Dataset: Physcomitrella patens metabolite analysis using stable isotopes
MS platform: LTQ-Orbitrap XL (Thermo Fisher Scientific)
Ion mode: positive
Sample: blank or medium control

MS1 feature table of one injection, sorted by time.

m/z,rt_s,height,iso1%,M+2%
294.264,1735,3.4e4,-,-
235.153,1735,2.7e4,-,-
167.013,1735,2.6e4,-,-
187.016,1735,1.4e4,-,-
426.270,1740,1.5e4,-,-
374.217,1746,1.4e4,-,-
348.202,1748,1.9e4,-,-
230.175,1758,2.1e4,-,-
348.238,1766,3.6e4,-,-
332.207,1766,3.0e4,-,-
370.306,1779,1.7e5,-,-
325.249,1779,1.1e5,19,-
318.228,1779,6.7e4,-,-
232.980,1779,3.3e4,-,-
422.275,1779,2.1e4,-,-
135.102,1779,1.8e4,-,-
149.045,1779,1.6e4,-,-
102.091,1781,5.7e4,5,-
224.186,1781,1.5e4,-,-
264.232,1783,4.4e5,20,1
219.174,1783,4.7e4,-,-
308.258,1786,6.4e4,-,-
438.270,1788,1.8e4,22,-
360.238,1801,2.2e4,-,-
200.165,1801,1.7e4,-,-
320.243,1801,1.4e4,-,-
245.222,1804,1.7e4,-,-
406.280,1809,2.2e4,-,-
224.063,1811,5.3e4,-,-
338.254,1822,2.2e4,19,-
223.064,1829,3.5e5,6,-
336.253,1829,3.1e4,-,-
447.249,1832,4.0e4,-,-
402.191,1832,2.2e4,-,-
225.061,1842,3.6e4,-,-
314.212,1847,3.5e4,-,-
376.233,1863,2.6e4,22,-
290.248,1865,3.0e4,-,-
145.122,1873,2.4e4,-,-
219.195,1875,2.7e4,-,-
334.222,1888,6.3e4,-,-
420.259,1891,4.0e4,-,-
336.238,1891,2.4e4,-,-
244.191,1896,2.9e5,14,-
289.249,1896,9.3e4,15,-
226.180,1896,5.8e4,11,-
158.961,1906,2.6e4,-,-
286.201,1906,1.7e4,-,-
334.274,1914,2.3e4,-,-
445.317,1916,3.8e4,-,-
410.275,1939,1.4e4,-,-
161.154,1944,1.7e4,-,-
287.141,1949,1.9e4,-,-
404.264,1957,4.4e4,20,-
232.191,1957,3.9e4,-,-
445.317,1962,1.8e4,-,-
346.222,1965,6.0e4,18,-
344.243,1967,1.6e4,-,-
214.180,1972,2.4e4,-,-
376.269,1975,1.8e4,-,-
259.238,1975,1.6e4,-,-
362.217,1980,3.8e4,17,-
288.217,1980,2.1e4,17,-
334.274,1983,2.6e4,-,-
258.206,1990,2.4e4,15,-
450.306,1990,1.5e4,29,-
232.980,1993,1.5e4,-,-
288.290,2003,1.5e4,-,-
392.264,2008,3.7e4,-,-
424.254,2034,1.8e4,20,-
350.217,2039,6.2e4,18,-
271.146,2039,2.7e4,16,-
388.269,2049,2.5e4,-,-
420.314,2049,2.3e4,-,-
332.243,2049,2.0e4,21,-
402.249,2049,1.9e4,-,-
374.290,2049,1.8e4,-,-
346.259,2062,1.6e4,-,-
482.296,2065,1.6e4,-,-
316.248,2067,3.6e4,22,-
408.259,2093,4.1e4,21,-
418.298,2093,1.6e4,-,-
388.233,2096,1.7e4,-,-
330.228,2111,3.4e4,17,-
315.093,2111,3.1e4,-,-
390.285,2119,1.6e4,-,-
316.212,2127,2.9e4,-,-
432.238,2134,1.7e4,-,-
250.178,2134,1.5e4,-,-
228.196,2137,1.2e6,13,1
273.254,2137,3.3e5,16,1
211.169,2137,2.3e4,-,-
228.199,2139,1.9e4,-,-
304.248,2160,2.0e4,-,-
298.082,2170,1.7e4,-,-
372.274,2170,1.5e4,-,-
348.326,2183,3.4e4,-,-
255.159,2191,2.2e4,-,-
432.238,2221,1.4e6,26,3
404.207,2221,3.3e5,24,-
418.222,2221,3.3e4,21,-
409.162,2221,2.2e4,-,-
387.180,2223,4.9e5,24,-
790.380,2223,2.4e4,-,-
285.133,2223,2.2e4,-,-
241.567,2223,1.8e4,-,-
267.123,2223,1.8e4,-,-
474.249,2223,1.7e4,-,-
165.076,2223,1.5e4,-,-
294.264,2235,2.2e6,16,1
249.206,2235,1.5e6,14,1
266.233,2235,3.0e5,14,-
271.188,2235,7.7e4,12,-
173.154,2235,6.7e4,12,-
280.248,2235,5.0e4,17,-
158.154,2235,3.2e4,-,-
294.273,2237,1.8e4,-,-
432.238,2277,2.0e4,-,-
387.180,2277,2.0e4,-,-
460.291,2285,2.1e4,-,-
448.291,2288,3.1e4,26,-
242.211,2295,1.7e4,-,-
172.170,2308,2.6e4,-,-
357.217,2313,2.1e4,-,-
330.264,2334,1.4e4,-,-
292.248,2347,4.4e4,-,-
247.190,2347,1.8e4,-,-
454.368,2349,3.9e4,-,-
327.008,2359,3.6e4,-,-
329.005,2362,3.2e4,-,-
468.384,2390,5.4e4,-,-
300.253,2390,5.0e4,21,-
357.246,2390,3.1e4,22,-
582.207,2390,1.9e4,-,-
356.280,2390,1.5e4,-,-
255.195,2393,3.2e4,18,-
374.254,2418,3.8e4,19,-
430.280,2436,1.5e4,-,-
256.227,2449,3.3e4,18,-
358.295,2459,2.6e4,-,-
313.237,2459,2.5e4,-,-
257.211,2464,2.3e4,19,-
244.191,2464,1.8e4,-,-
239.201,2466,1.6e4,-,-
358.368,2484,1.6e4,-,-
389.112,2489,7.3e4,27,-
279.126,2492,6.5e4,-,-
374.363,2495,2.9e4,-,-
278.248,2495,1.5e4,-,-
440.410,2500,2.6e4,-,-
432.296,2505,2.2e4,-,-
502.338,2516,1.4e4,-,-
390.249,2519,3.5e4,21,-
326.378,2521,1.9e4,-,-
496.340,2537,1.4e4,-,-
471.246,2545,4.4e4,-,-
227.201,2545,2.9e4,-,-
628.195,2548,1.4e5,41,32
656.226,2548,8.5e4,37,30
611.168,2548,3.3e4,-,-
593.158,2553,3.1e4,-,-
241.074,2553,1.4e4,-,-
540.426,2556,3.8e4,-,-
297.082,2561,9.6e4,-,-
315.093,2561,3.5e4,17,-
445.120,2561,2.8e4,-,-
299.079,2561,1.4e4,-,-
223.064,2564,1.2e5,5,-
341.251,2575,4.1e4,20,-
111.020,2625,2.5e4,-,-
279.159,2631,3.3e4,-,-
345.282,2639,3.3e4,-,-
295.227,2641,2.3e4,-,-
327.253,2641,1.5e4,-,-
372.311,2641,1.4e4,-,-
468.441,2644,5.9e4,-,-
463.131,2649,7.7e4,26,-
359.261,2652,2.1e4,-,-
200.201,2657,1.4e5,11,-
465.128,2665,1.5e4,-,-
480.157,2703,2.2e4,-,-
568.457,2708,6.0e4,31,-
327.078,2719,1.9e4,-,-
267.172,2732,7.6e4,-,-
297.242,2732,6.9e4,23,-
314.269,2732,1.6e4,-,-
342.300,2735,5.7e4,18,-
271.227,2740,1.8e4,-,-
384.347,2743,1.7e4,-,-
576.411,2748,2.0e4,-,-
316.285,2753,5.0e4,22,-
532.385,2761,2.7e4,-,-
488.358,2775,2.6e4,33,-
355.284,2777,1.7e4,-,-
444.332,2783,2.9e4,-,-
235.169,2785,2.5e4,-,-
472.363,2785,2.3e4,-,-
281.248,2791,4.3e4,20,-
299.258,2793,3.9e4,19,-
400.306,2793,2.7e4,-,-
249.185,2793,1.8e4,-,-
356.280,2801,1.9e4,-,-
384.311,2801,1.8e4,-,-
277.180,2806,1.4e4,-,-
343.266,2821,8.7e4,19,-
655.551,2832,1.4e4,46,-
389.112,2834,1.7e5,24,17
297.083,2834,5.6e4,-,-
223.988,2837,3.7e4,-,-
550.280,2837,1.9e4,-,-
338.342,2839,1.3e6,22,2
329.287,2856,3.8e4,-,-
560.387,2859,1.7e4,-,-
475.297,2869,3.7e4,-,-
537.150,2869,2.5e4,-,-
313.228,2869,2.3e4,-,-
520.354,2869,2.0e4,37,-
269.248,2892,7.7e4,21,-
298.274,2895,1.6e4,-,-
492.324,2900,3.0e4,-,-
373.098,2900,1.6e4,-,-
279.159,2903,1.7e5,18,-
149.023,2903,5.4e4,-,-
205.086,2903,3.8e4,-,-
554.176,2916,1.1e5,-,-
369.300,2918,1.4e4,-,-
283.263,2924,2.7e4,26,-
555.175,2934,3.0e4,-,-
556.173,2934,2.7e4,-,-
284.295,2937,2.6e5,19,-
519.139,2937,3.7e4,-,-
433.379,2952,3.4e4,-,-
495.427,2952,1.8e4,-,-
272.191,2960,1.6e4,-,-
226.159,2966,2.4e4,-,-
228.232,2976,4.1e4,-,-
299.258,2979,2.5e4,-,-
310.310,2986,5.3e4,23,-
271.188,2989,8.8e4,-,-
229.141,2989,2.7e4,-,-
245.115,2989,1.5e4,-,-
287.162,2999,2.5e4,-,-
328.275,3002,2.3e4,-,-
172.133,3005,3.2e4,-,-
403.233,3005,3.0e4,-,-
327.271,3010,1.2e5,-,-
339.289,3012,2.8e4,-,-
384.347,3012,1.9e4,-,-
534.285,3020,1.2e5,36,-
506.254,3020,7.2e4,37,-
489.227,3020,6.3e4,-,-
520.269,3020,3.9e4,30,-
339.345,3020,1.7e4,-,-
641.572,3023,3.2e4,-,-
282.279,3023,1.6e4,-,-
328.285,3026,4.0e4,-,-
642.210,3031,1.4e4,-,-
628.195,3039,1.3e5,-,-
267.268,3039,3.0e4,-,-
452.249,3039,1.5e4,-,-
392.228,3041,2.5e4,-,-
397.331,3049,1.9e4,-,-
463.131,3052,4.2e5,5,20
445.120,3052,1.4e5,26,20
464.130,3052,1.0e5,-,-
371.101,3052,9.9e4,31,-
480.157,3052,6.3e4,-,-
297.082,3052,5.8e4,-,-
501.087,3052,5.7e4,-,-
485.113,3052,3.8e4,-,-
167.055,3052,2.7e4,-,-
223.064,3055,6.5e4,-,-
414.358,3055,1.5e4,-,-
454.265,3063,1.5e4,-,-
494.296,3065,2.2e4,-,-
442.389,3065,1.4e4,-,-
448.254,3068,2.2e4,-,-
341.305,3068,1.9e4,-,-
323.294,3068,1.4e4,-,-
953.857,3071,3.9e4,-,-
1195.822,3071,3.1e4,41,-
593.158,3071,2.4e4,42,-
172.956,3073,1.9e4,-,-
421.379,3073,1.4e4,-,-
336.202,3076,1.6e4,-,-
1194.819,3081,4.2e4,-,-
611.168,3081,2.1e4,46,-
425.399,3081,1.9e4,-,-
642.576,3081,1.5e4,-,-
629.194,3084,5.4e4,-,-
644.591,3084,5.3e4,-,-
954.860,3084,2.8e4,31,-
474.270,3084,1.8e4,-,-
546.364,3084,1.7e4,-,-
522.291,3084,1.7e4,-,-
198.348,3084,1.6e4,-,-
478.265,3084,1.6e4,-,-
570.458,3084,1.5e4,-,-
408.223,3084,1.5e4,-,-
390.212,3084,1.4e4,-,-
458.384,3084,1.4e4,-,-
464.249,3084,1.4e4,-,-
336.326,3086,7.5e4,23,-
479.482,3086,2.3e4,-,-
182.985,3086,1.9e4,-,-
123.080,3086,1.8e4,-,-
699.596,3086,1.7e4,-,-
500.395,3086,1.7e4,-,-
526.431,3094,1.8e4,-,-
643.588,3097,1.3e5,-,-
630.191,3097,3.5e4,-,-
667.177,3097,2.8e4,46,-
514.410,3097,1.8e4,-,-
1286.169,3100,3.9e4,-,-
1288.174,3100,2.4e4,44,-
427.378,3100,1.8e4,-,-
639.556,3100,1.7e4,-,-
378.212,3100,1.4e4,-,-
608.364,3100,1.4e4,-,-
354.319,3102,3.9e4,-,-
280.263,3108,6.6e5,19,-
592.548,3108,1.6e5,33,9
263.237,3108,3.9e4,-,-
245.226,3110,1.5e4,-,-
373.325,3113,2.0e4,-,-
528.426,3113,1.9e4,-,-
474.306,3113,1.9e4,-,-
466.265,3113,1.9e4,-,-
530.405,3113,1.7e4,-,-
380.228,3113,1.7e4,-,-
628.478,3115,1.7e4,-,-
444.259,3115,1.4e4,-,-
666.604,3118,1.4e5,42,10
653.572,3118,2.7e4,-,-
937.862,3120,1.7e4,68,-
1287.171,3123,4.2e4,-,-
428.337,3123,3.9e4,30,-
461.330,3123,2.2e4,-,-
405.322,3123,1.9e4,-,-
626.581,3123,1.7e4,-,-
815.214,3123,1.4e4,-,-
625.577,3131,3.4e4,-,-
484.400,3136,1.9e4,-,-
560.343,3136,1.5e4,-,-
435.395,3147,2.7e5,27,-
498.463,3147,3.8e4,-,-
450.322,3147,3.8e4,-,-
475.387,3147,3.5e4,-,-
484.448,3147,1.9e4,-,-
594.349,3147,1.4e4,-,-
508.275,3152,1.5e4,-,-
411.347,3152,1.4e4,-,-
924.270,3155,8.6e4,72,49
999.290,3155,3.9e4,-,-
878.282,3155,3.7e4,59,39
644.510,3155,3.5e4,44,-
102.091,3155,3.0e4,-,-
952.301,3155,3.0e4,70,54
616.478,3155,2.9e4,-,-
406.244,3155,2.9e4,-,-
434.275,3155,2.9e4,-,-
478.301,3155,2.8e4,-,-
446.275,3155,2.8e4,-,-
520.312,3155,2.8e4,-,-
462.306,3155,2.7e4,-,-
464.286,3155,2.7e4,-,-
572.452,3155,2.6e4,-,-
534.327,3155,2.6e4,-,-
450.270,3155,2.6e4,-,-
498.415,3155,2.6e4,-,-
708.512,3155,2.6e4,59,-
630.494,3155,2.6e4,-,-
508.312,3155,2.5e4,-,-
436.254,3155,2.4e4,-,-
434.239,3155,2.4e4,-,-
456.405,3155,2.4e4,-,-
466.301,3155,2.3e4,-,-
522.327,3155,2.3e4,-,-
578.354,3155,2.3e4,-,-
432.259,3155,2.2e4,-,-
518.296,3155,2.2e4,-,-
504.281,3155,2.2e4,-,-
542.442,3155,2.2e4,-,-
438.270,3155,2.1e4,-,-
486.379,3155,2.0e4,-,-
562.359,3155,2.0e4,-,-
416.264,3155,2.0e4,-,-
548.343,3155,2.0e4,-,-
552.338,3155,2.0e4,-,-
558.437,3155,2.0e4,-,-
550.322,3155,2.0e4,-,-
570.473,3155,1.9e4,-,-
1001.287,3155,1.9e4,-,-
642.494,3155,1.9e4,-,-
1027.321,3155,1.9e4,-,-
410.239,3155,1.8e4,-,-
618.385,3155,1.8e4,-,-
502.301,3155,1.8e4,-,-
488.322,3155,1.8e4,-,-
600.484,3155,1.8e4,-,-
